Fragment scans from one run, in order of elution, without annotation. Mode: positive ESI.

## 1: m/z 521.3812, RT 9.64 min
{184.0710, 18}; {201.1485, 3}; {209.1142, 2}; {321.2394, 5}; {322.2350, 2}; {377.2701, 2}; {381.3411, 1}; {519.3669, 2}; {521.3818, 100}

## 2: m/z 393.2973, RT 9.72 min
{124.9972, 3}; {149.0217, 11}; {184.0712, 11}; {264.2681, 10}; {281.1725, 9}; {393.2973, 100}

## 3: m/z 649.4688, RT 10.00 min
{181.0851, 5}; {184.0725, 13}; {309.2007, 5}; {321.2363, 10}; {337.2670, 7}; {349.1932, 7}; {351.2135, 7}; {489.3496, 8}; {503.3635, 5}; {505.3519, 7}; {628.5326, 6}; {646.4742, 18}; {646.5601, 10}; {647.4554, 76}; {647.4800, 68}; {649.4734, 100}

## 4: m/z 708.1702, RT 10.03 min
{73.0473, 1}; {184.0707, 2}; {223.0655, 1}; {225.0494, 1}; {287.0114, 1}; {288.0077, 1}; {300.0613, 2}; {301.0600, 2}; {319.2263, 2}; {340.2911, 2}; {341.2971, 1}; {355.0695, 3}; {356.0712, 3}; {357.0706, 5}; {358.0634, 3}; {360.0264, 1}; {361.0273, 1}; {430.0890, 1}; {705.4933, 6}; {706.4599, 2}; {706.5209, 3}; {708.1700, 100}

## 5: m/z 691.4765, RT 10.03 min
{184.0681, 7}; {224.0617, 5}; {335.2109, 7}; {344.0191, 4}; {355.0657, 6}; {357.0656, 6}; {361.0279, 6}; {377.2640, 4}; {393.2280, 6}; {493.3855, 4}; {503.3684, 6}; {675.4939, 4}; {688.4733, 9}; {689.4933, 100}

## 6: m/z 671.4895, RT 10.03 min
{73.0471, 2}; {124.9974, 3}; {147.0654, 2}; {149.0447, 3}; {167.0547, 3}; {184.0720, 100}; {299.0600, 2}; {335.2160, 2}; {341.0181, 2}; {343.0099, 3}; {355.0690, 3}; {357.0647, 3}; {359.0279, 7}; {360.0259, 4}; {361.0264, 7}; {430.0914, 3}; {669.4702, 3}; {671.4847, 27}

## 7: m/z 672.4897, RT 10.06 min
{124.9975, 3}; {184.0717, 100}; {185.0756, 3}; {339.2913, 2}; {672.4907, 10}

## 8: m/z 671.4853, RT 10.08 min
{124.9971, 2}; {184.0718, 100}; {313.2755, 2}; {335.2232, 2}; {339.2907, 2}; {341.3010, 2}; {375.2481, 2}; {669.4798, 2}; {671.4884, 40}

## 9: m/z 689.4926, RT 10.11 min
{184.0725, 8}; {335.2187, 6}; {337.2365, 3}; {351.2191, 3}; {391.2359, 3}; {687.4808, 28}; {689.4971, 100}

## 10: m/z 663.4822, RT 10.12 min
{184.0711, 10}; {321.2399, 6}; {361.2694, 3}; {365.2307, 6}; {503.3737, 14}; {504.3797, 6}; {519.3720, 7}; {520.3722, 4}; {660.4583, 9}; {661.4694, 40}; {663.4810, 100}

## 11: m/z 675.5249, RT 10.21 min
{86.0960, 4}; {124.9982, 5}; {184.0719, 100}; {185.0734, 5}; {313.2731, 4}; {321.2396, 3}; {335.2162, 2}; {337.2327, 4}; {375.2511, 3}; {654.5549, 2}; {672.4882, 7}; {673.5001, 54}; {675.5168, 70}

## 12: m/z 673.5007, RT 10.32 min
{127.1133, 1}; {184.0714, 26}; {263.2304, 1}; {313.2783, 1}; {319.2206, 2}; {321.2408, 2}; {335.2169, 5}; {337.2283, 1}; {339.2905, 1}; {375.2509, 2}; {377.2645, 3}; {391.2391, 2}; {671.4857, 9}; {673.5012, 100}

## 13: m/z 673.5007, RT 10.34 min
{86.0978, 1}; {184.0707, 28}; {185.0769, 3}; {239.2383, 2}; {313.2769, 2}; {319.2214, 4}; {321.2379, 1}; {335.2178, 5}; {336.2229, 1}; {339.2850, 1}; {355.2764, 1}; {375.2522, 5}; {377.2634, 2}; {391.2445, 3}; {392.2539, 1}; {654.5353, 1}; {671.4914, 7}; {673.5024, 100}

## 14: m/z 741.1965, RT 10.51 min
{147.0630, 23}; {149.0444, 19}; {167.0555, 15}; {184.0715, 100}; {221.0835, 10}; {225.0419, 21}; {239.0935, 24}; {281.0499, 28}; {282.0478, 9}; {285.0079, 16}; {299.0618, 83}; {300.0636, 25}; {301.0572, 10}; {335.2558, 14}; {341.0167, 17}; {344.9781, 14}; {355.0662, 17}; {359.0267, 45}; {360.0313, 8}; {415.0357, 26}; {429.0910, 11}; {597.4942, 14}

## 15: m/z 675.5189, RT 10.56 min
{184.0712, 27}; {313.2720, 4}; {321.2399, 8}; {335.2148, 5}; {337.2338, 4}; {377.2643, 5}; {672.4863, 6}; {673.5012, 43}; {675.5152, 100}

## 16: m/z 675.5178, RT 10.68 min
{184.0722, 2}; {321.2405, 2}; {335.2145, 1}; {339.2864, 1}; {377.2651, 2}; {673.4971, 7}; {675.5176, 100}

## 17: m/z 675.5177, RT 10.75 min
{184.0722, 11}; {284.8159, 3}; {321.2417, 7}; {335.2200, 4}; {377.2687, 10}; {393.2235, 3}; {673.4988, 36}; {675.5159, 100}

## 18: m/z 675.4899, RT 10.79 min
{184.0737, 14}; {211.0863, 6}; {335.2159, 11}; {337.2342, 6}; {465.3988, 5}; {531.3571, 5}; {673.5018, 100}

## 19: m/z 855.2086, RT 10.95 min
{223.0629, 7}; {281.0478, 5}; {285.0120, 3}; {299.0612, 11}; {300.0624, 5}; {301.0582, 4}; {342.0220, 4}; {355.0707, 21}; {356.0699, 13}; {357.0686, 15}; {358.0677, 4}; {359.0281, 7}; {360.0316, 4}; {361.0322, 4}; {371.1002, 8}; {372.1028, 4}; {373.0989, 6}; {429.0880, 7}; {430.0917, 4}; {431.0846, 6}; {583.5109, 3}; {855.2083, 100}

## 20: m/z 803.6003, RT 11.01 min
{121.0993, 2}; {184.0737, 25}; {185.0769, 2}; {321.2440, 2}; {337.2338, 2}; {503.3292, 4}; {505.3526, 6}; {506.3452, 1}; {633.5006, 3}; {657.5083, 5}; {659.5314, 1}; {799.5742, 2}; {800.5756, 11}; {801.5860, 70}; {803.5980, 100}

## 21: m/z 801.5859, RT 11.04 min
{184.0714, 90}; {185.0773, 6}; {335.2193, 3}; {337.2352, 4}; {503.3381, 5}; {505.3503, 4}; {520.3334, 3}; {617.5118, 4}; {657.5013, 6}; {797.5896, 3}; {798.5569, 6}; {799.5701, 46}; {801.5839, 100}

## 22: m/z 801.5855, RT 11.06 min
{184.0712, 13}; {335.2233, 3}; {503.3312, 6}; {519.3297, 6}; {615.4921, 4}; {631.4846, 6}; {632.4930, 3}; {633.4713, 4}; {633.5074, 6}; {634.5098, 5}; {639.4996, 4}; {659.5296, 4}; {739.4916, 3}; {798.5576, 7}; {799.5733, 45}; {801.5870, 100}

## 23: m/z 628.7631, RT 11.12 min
{313.2735, 10}; {319.2235, 23}; {320.2330, 7}; {375.2491, 6}; {585.5360, 7}; {626.4190, 6}; {628.7579, 100}

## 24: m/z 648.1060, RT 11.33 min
{645.4735, 8}; {646.5339, 8}; {648.1084, 100}

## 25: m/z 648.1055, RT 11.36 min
{505.3365, 6}; {645.5065, 5}; {646.5146, 5}; {648.1061, 100}

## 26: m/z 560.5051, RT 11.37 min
{559.4080, 3}; {559.5180, 38}; {560.5013, 100}

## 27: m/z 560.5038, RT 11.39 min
{262.2513, 13}; {560.5039, 100}

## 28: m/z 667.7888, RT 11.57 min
{666.7730, 51}; {667.1047, 63}; {667.4511, 100}; {667.7877, 87}; {668.1185, 60}

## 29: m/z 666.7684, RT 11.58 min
{651.7634, 12}; {666.7654, 100}

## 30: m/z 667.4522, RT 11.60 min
{135.0017, 5}; {651.7753, 7}; {667.4524, 100}

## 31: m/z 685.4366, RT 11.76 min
{685.4371, 100}

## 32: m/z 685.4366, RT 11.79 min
{685.4366, 100}

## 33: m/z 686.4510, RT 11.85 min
{158.9578, 5}; {670.7844, 4}; {671.1162, 4}; {671.4622, 4}; {686.4500, 100}

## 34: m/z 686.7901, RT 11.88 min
{685.4363, 37}; {686.1191, 58}; {686.4506, 84}; {686.7961, 90}; {687.1344, 100}

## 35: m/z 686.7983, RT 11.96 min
{559.5160, 15}; {560.5151, 7}; {615.4954, 38}; {616.5026, 28}; {617.5051, 10}; {686.8010, 100}

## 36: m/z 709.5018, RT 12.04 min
{590.4792, 5}; {641.5117, 100}; {642.5152, 49}; {643.5240, 11}; {686.8002, 6}; {687.1356, 6}; {690.7957, 5}; {705.8046, 20}; {706.1389, 28}; {706.4767, 29}; {706.8092, 14}; {707.4668, 10}

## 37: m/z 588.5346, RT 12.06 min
{587.5530, 45}; {588.5374, 100}

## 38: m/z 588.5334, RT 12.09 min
{587.5508, 13}; {588.5339, 100}

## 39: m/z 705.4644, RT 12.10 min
{588.5298, 26}; {641.5114, 57}; {642.5182, 14}; {690.1311, 14}; {690.4530, 9}; {705.4653, 100}

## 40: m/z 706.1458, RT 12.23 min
{703.5540, 9}; {706.1522, 100}

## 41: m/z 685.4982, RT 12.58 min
{90.9757, 12}; {327.2296, 5}; {617.5112, 100}; {618.5165, 39}; {619.5240, 12}

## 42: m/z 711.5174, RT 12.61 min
{90.9770, 3}; {327.2249, 5}; {643.5281, 100}; {644.5312, 49}; {645.5331, 12}; {708.4547, 3}

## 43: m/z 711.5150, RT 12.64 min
{90.9746, 5}; {327.2272, 2}; {643.5296, 100}; {644.5300, 51}; {645.5369, 10}

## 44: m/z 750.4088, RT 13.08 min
{184.0716, 3}; {709.3820, 100}; {710.3837, 51}; {711.3818, 51}; {712.3842, 17}; {713.3843, 2}; {750.4056, 3}

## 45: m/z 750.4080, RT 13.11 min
{184.0741, 7}; {709.3813, 100}; {710.3878, 49}; {711.3818, 47}; {712.3871, 17}; {713.3863, 4}

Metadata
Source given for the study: food metagenome
Acquired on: maXis
Sample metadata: material: Beef_steaks_and_meat_cooked; method: C18 reverse phase UHPLC, ESI positive, Bruker maXis impact HD; setting: solid material, frozen; extract: ethanol-water (19:1)
Title: GFOP - Food - Beverage - Data set 1
Tags: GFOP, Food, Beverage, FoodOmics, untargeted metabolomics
